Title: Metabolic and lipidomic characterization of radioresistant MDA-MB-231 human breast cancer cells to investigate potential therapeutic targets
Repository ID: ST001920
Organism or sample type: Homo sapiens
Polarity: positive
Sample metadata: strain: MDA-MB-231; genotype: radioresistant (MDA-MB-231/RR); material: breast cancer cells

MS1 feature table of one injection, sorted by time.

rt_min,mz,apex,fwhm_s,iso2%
0.69,774.2,1.8e4,3,-
0.69,504.7,1.6e4,1,-
0.69,1018.8,1.6e4,2,-
0.69,627.8,2.1e4,5,-
0.69,688.2,1.7e4,6,-
0.69,566.8,1.4e4,1,-
0.69,1170.4,1.4e4,2,-
0.69,676.8,1.4e4,1,-
0.69,1044.5,1.3e4,2,-
0.69,920.5,1.2e4,1,-
0.69,812.2,2.0e4,2,-
0.69,811.8,2.0e4,10,-
0.69,484.6,1.8e4,1,-
0.69,1070.4,1.8e4,2,-
0.69,679.8,1.7e4,2,-
0.69,827.5,1.6e4,1,-
0.69,631.1,1.5e4,7,-
0.69,1069.9,1.4e4,1,-
0.69,926.6,1.4e4,2,-
0.69,742.4,1.2e4,2,-
0.70,833.6,2.4e4,12,-
0.70,799.5,2.4e4,5,-
0.70,1168.2,1.7e4,5,-
0.70,1015.6,1.4e4,3,-
0.70,754.6,1.4e4,4,-
0.70,550.5,1.3e4,2,-
0.70,600.0,1.3e4,1,-
0.70,690.2,1.3e4,2,-
0.70,617.8,1.3e4,2,-
0.70,535.2,1.2e4,1,-
0.70,838.0,1.2e4,3,-
0.70,824.6,2.1e4,4,-
0.70,531.6,1.8e4,2,-
0.70,829.3,1.7e4,5,-
0.70,763.7,1.6e4,3,-
0.70,848.7,1.6e4,2,-
0.70,897.2,1.6e4,2,-
0.70,707.2,1.2e4,1,-
0.70,672.2,1.2e4,1,-
0.70,768.5,2.7e4,3,-
0.70,828.8,2.2e4,5,-
0.70,576.4,2.1e4,6,-
0.70,632.9,2.0e4,7,-
0.70,776.3,2.0e4,3,-
0.70,642.0,1.8e4,6,-
0.70,688.5,1.6e4,3,-
0.70,831.0,1.6e4,4,-
0.70,577.4,1.6e4,2,-
0.70,1028.3,1.4e4,1,-
0.70,593.8,2.5e4,4,-
0.70,806.4,2.3e4,8,-
0.70,834.1,2.3e4,4,-
0.70,593.5,2.2e4,1,-
0.70,1037.2,2.2e4,11,-
0.70,617.0,2.1e4,2,-
0.70,706.6,2.1e4,10,-
0.70,1168.4,2.0e4,6,-
0.70,806.0,2.0e4,6,-
0.70,876.4,1.9e4,3,-
0.70,809.1,1.9e4,6,-
0.70,642.9,1.9e4,8,-
0.70,564.9,1.8e4,4,-
0.70,828.5,1.8e4,11,-
0.70,590.3,1.8e4,1,-
0.70,1041.6,1.7e4,1,-
0.70,773.4,1.5e4,5,-
0.70,770.5,1.4e4,3,-
0.70,522.3,1.4e4,6,-
0.70,1014.2,2.7e4,3,-
0.70,825.2,2.3e4,6,-
0.70,850.5,2.1e4,2,-
0.70,579.9,2.1e4,1,-
0.70,1042.1,1.9e4,1,-
0.70,707.6,1.8e4,4,-
0.70,943.7,1.8e4,2,-
0.70,772.9,1.8e4,2,-
0.70,834.7,1.8e4,1,-
0.70,1055.0,1.6e4,2,-
0.70,960.2,1.5e4,3,-
0.70,533.2,1.5e4,3,-
0.70,811.9,1.5e4,1,-
0.70,897.5,1.4e4,3,-
0.70,985.9,1.4e4,2,-
0.70,821.8,1.4e4,3,-
0.70,584.1,1.3e4,3,-
0.70,1084.3,1.2e4,1,-
0.70,1053.6,1.2e4,1,-
0.71,641.3,2.3e4,5,-
0.71,684.0,2.1e4,7,-
0.71,812.6,2.1e4,2,-
0.71,780.5,1.7e4,4,-
0.71,921.2,1.5e4,1,-
0.71,659.3,1.5e4,3,-
0.71,1033.0,1.5e4,1,-
0.71,776.3,2.0e4,10,-
0.71,1034.2,1.9e4,3,-
0.71,1034.5,1.9e4,3,-
0.71,591.3,1.7e4,5,-
0.71,614.1,1.7e4,5,-
0.71,1039.5,1.7e4,4,-
